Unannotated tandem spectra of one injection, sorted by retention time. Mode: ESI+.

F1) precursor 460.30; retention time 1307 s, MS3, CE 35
272.210:999 442.231:748 172.985:587 270.085:435 341.316:377 359.268:280 424.225:247 398.157:241 287.971:181 171.155:126 340.699:74 323.054:72 331.264:68 373.263:67 228.998:62 355.347:54 328.226:45 381.501:45 297.227:41 314.097:41 201.238:36 286.263:36 363.332:33 416.129:33 425.256:33 242.003:31 225.115:30 407.168:26 296.213:26 313.108:25 399.320:22 227.418:20

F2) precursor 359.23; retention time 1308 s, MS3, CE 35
341.098:999 288.027:342 331.149:227 323.135:125 315.292:121 270.137:109 314.070:74 313.078:48 200.953:46 189.191:44 159.071:30

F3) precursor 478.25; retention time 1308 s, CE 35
460.231:999 359.184:539 288.055:100 270.196:86 442.249:53 341.224:31 330.999:28 290.199:24 272.078:23

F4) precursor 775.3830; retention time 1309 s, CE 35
559.280:999 541.342:888 739.171:411 542.585:189 345.361:160 757.101:118 531.180:117 445.872:100 523.330:91 678.771:85 656.323:75 429.134:63 469.995:57 395.031:51 394.211:49 410.271:49 336.770:48 757.848:47 490.035:46 616.917:43 558.335:35 440.248:22 561.805:21

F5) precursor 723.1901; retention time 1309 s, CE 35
692.897:999 380.400:761 381.375:429

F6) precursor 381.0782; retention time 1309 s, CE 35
371.772:999 363.219:777 322.263:320 336.366:312 339.908:207 321.229:181 204.203:119 200.203:85 262.723:65 307.087:55

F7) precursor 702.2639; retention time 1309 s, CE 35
693.174:999 587.377:651 319.252:617 656.479:615 684.250:532 685.454:383 488.550:117

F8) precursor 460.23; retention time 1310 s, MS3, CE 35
272.209:999 442.191:589 270.129:445 341.152:367 359.117:343 173.066:329 398.403:215 424.275:200 288.021:188 363.318:76 331.424:75 171.161:73 188.910:49 323.190:48 407.297:43 416.549:38 196.982:37 399.174:37 425.365:36 228.881:33 414.301:27 313.239:27 415.486:26 381.269:24 243.198:22 310.258:21

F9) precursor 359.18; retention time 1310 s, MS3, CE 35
341.190:999 287.977:544 331.071:161 270.278:90 313.986:70 315.274:65 323.234:54 297.292:52 295.195:36 313.103:34 171.121:31 189.095:23

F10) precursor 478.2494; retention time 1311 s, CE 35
460.265:999 359.107:473 288.080:83 270.035:39 442.264:32 341.183:30 331.097:23 272.245:20

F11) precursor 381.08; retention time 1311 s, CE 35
369.162:999 371.871:466 362.836:407 336.172:262 203.151:142 335.201:141 200.973:121 364.162:106 261.130:83 226.818:81 339.864:80 284.940:73 248.282:58 345.045:58 374.291:51 370.980:50 120.013:38 188.991:38

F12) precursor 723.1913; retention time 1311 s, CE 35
659.514:999 549.203:886 355.214:208

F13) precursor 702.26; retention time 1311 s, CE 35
587.508:999 683.550:814 638.644:376

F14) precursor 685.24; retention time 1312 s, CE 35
460.501:999 519.684:698 532.263:583 641.465:249 667.119:97

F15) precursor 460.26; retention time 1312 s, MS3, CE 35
272.211:999 172.911:614 442.281:566 270.147:451 424.258:365 359.156:228 287.955:211 341.184:194 398.286:132 416.278:92 354.981:59 328.220:49 381.194:45 314.288:42 229.165:35 228.030:30 368.308:30 244.170:28 362.507:26 188.845:24 171.105:23 331.384:23 323.245:21

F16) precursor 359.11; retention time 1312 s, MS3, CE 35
341.222:999 288.055:358 323.192:233 269.730:186 331.029:138 287.395:136 313.255:50 314.996:49 297.191:49 286.229:26 313.965:23

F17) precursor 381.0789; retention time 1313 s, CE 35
371.709:999 372.388:603 344.122:597 363.085:586 200.128:357 213.094:251 268.075:185 351.888:152 201.076:148 339.846:138 266.287:132 177.045:110 354.431:93 248.296:87 345.227:56 359.818:55 336.675:41

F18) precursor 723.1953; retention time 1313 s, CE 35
641.410:999 549.107:437 399.215:309 557.761:246 603.309:209 362.705:205 381.056:148

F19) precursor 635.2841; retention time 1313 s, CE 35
599.329:999 581.272:460 429.266:374 617.298:310 300.143:306 516.005:291 512.126:136 336.308:133 488.435:119 282.128:107 516.725:107 409.318:104 381.667:100 435.118:89 623.950:79 399.448:68 462.268:58 589.112:54 254.009:51 632.930:28

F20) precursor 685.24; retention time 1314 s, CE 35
435.751:999 625.073:679 626.450:327 483.562:312 431.136:189 505.822:146 547.064:136

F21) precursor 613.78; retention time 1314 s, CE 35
601.005:999 523.900:639 433.017:447 464.132:294 566.109:262 532.793:243 439.074:188 435.133:182 466.505:151 501.534:124 484.593:102 482.236:73

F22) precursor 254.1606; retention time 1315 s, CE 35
195.148:999 194.099:571 237.131:565 220.200:47 212.143:41

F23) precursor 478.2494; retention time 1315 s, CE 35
461.203:999 360.239:208 359.058:183 271.238:90 446.005:46 289.050:41 471.103:31 291.190:27 433.339:24 341.770:22 317.196:22 270.157:21

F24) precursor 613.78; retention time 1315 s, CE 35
541.133:999 568.189:661 504.113:205 589.516:192

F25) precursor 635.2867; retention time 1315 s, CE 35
599.347:999 617.224:293 581.179:235 516.277:190 498.194:164 429.335:119 411.218:80 229.254:68 281.965:66 428.713:59 336.186:59 553.862:56 369.206:52 537.046:47 470.158:45 470.835:42 299.899:36 557.714:35 409.240:35 605.530:34 391.461:30 518.059:28 564.209:23

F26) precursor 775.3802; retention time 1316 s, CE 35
559.237:999 542.369:494 560.249:400 541.265:318 561.209:175 524.242:165 657.456:123 433.994:114 345.988:77 515.557:61 523.219:58 758.622:47 531.361:27

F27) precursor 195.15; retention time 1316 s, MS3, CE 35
167.126:999 125.077:113 98.008:54

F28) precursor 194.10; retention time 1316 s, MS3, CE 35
166.138:999 96.900:72 125.122:65 177.103:30 70.001:29 176.073:25 149.137:22

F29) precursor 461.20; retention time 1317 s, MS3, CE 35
273.245:999 443.215:453 342.212:385 398.185:344 382.119:191 173.839:179 173.062:154 399.385:149 426.276:143 340.930:135 386.453:124 272.406:114 225.192:112 407.442:106 359.293:82 408.215:66 287.945:56 270.212:42 235.059:40 225.845:36

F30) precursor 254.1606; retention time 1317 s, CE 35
195.057:999 194.067:697 237.115:529 220.133:40 212.088:39

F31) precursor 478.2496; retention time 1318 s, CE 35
461.300:999 360.091:354 359.101:110 469.669:73 289.055:45 460.539:43 270.987:40 442.964:36 332.191:30 290.176:24 427.421:22

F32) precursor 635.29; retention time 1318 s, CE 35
599.348:999 581.415:531 429.235:428 435.442:341 617.189:340 411.123:207 516.473:159 515.836:142 469.948:130 537.361:129 479.940:127 553.440:110 487.046:94 488.200:82 265.027:74 271.991:64 401.221:60 417.307:59 404.274:49 282.147:48 475.463:47 427.072:45 497.916:31 399.351:23

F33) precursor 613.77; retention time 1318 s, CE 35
388.978:999 535.100:771 597.047:631 432.973:539 596.080:522 595.241:448 396.109:278

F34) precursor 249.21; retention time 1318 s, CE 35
172.874:999 220.822:280 158.955:178 116.923:107 230.983:97 174.879:46 203.101:44 98.988:22

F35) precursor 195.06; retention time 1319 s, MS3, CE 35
167.031:999 124.961:158 97.972:73 69.914:26

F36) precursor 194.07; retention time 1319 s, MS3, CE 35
166.080:999 97.081:75 177.146:42 125.072:39 69.831:30

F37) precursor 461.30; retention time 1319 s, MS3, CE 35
273.070:999 443.294:849 174.254:606 272.373:538 360.107:535 287.922:440 399.292:341 229.236:216 244.425:213 297.133:212 230.155:194 172.902:182 331.980:178 271.430:162 324.285:148 373.447:135 425.399:131 408.300:106 342.099:89 431.322:87 270.021:60 225.248:58 316.232:41

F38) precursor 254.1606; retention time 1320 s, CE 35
195.064:999 194.103:640 237.075:517 220.070:46 212.097:35

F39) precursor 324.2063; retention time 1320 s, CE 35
268.139:999 212.221:29

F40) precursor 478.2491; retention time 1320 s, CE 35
461.283:999 360.178:376 359.288:145 288.966:73 288.123:58 419.244:39 342.183:34 443.304:31 452.396:28 271.251:26 454.415:25

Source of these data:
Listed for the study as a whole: food metagenome, blank sample
Acquired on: LTQ-FT (Thermo Fisher Scientific)
Sample: food: Yogurt; organism: food metagenome
Dataset: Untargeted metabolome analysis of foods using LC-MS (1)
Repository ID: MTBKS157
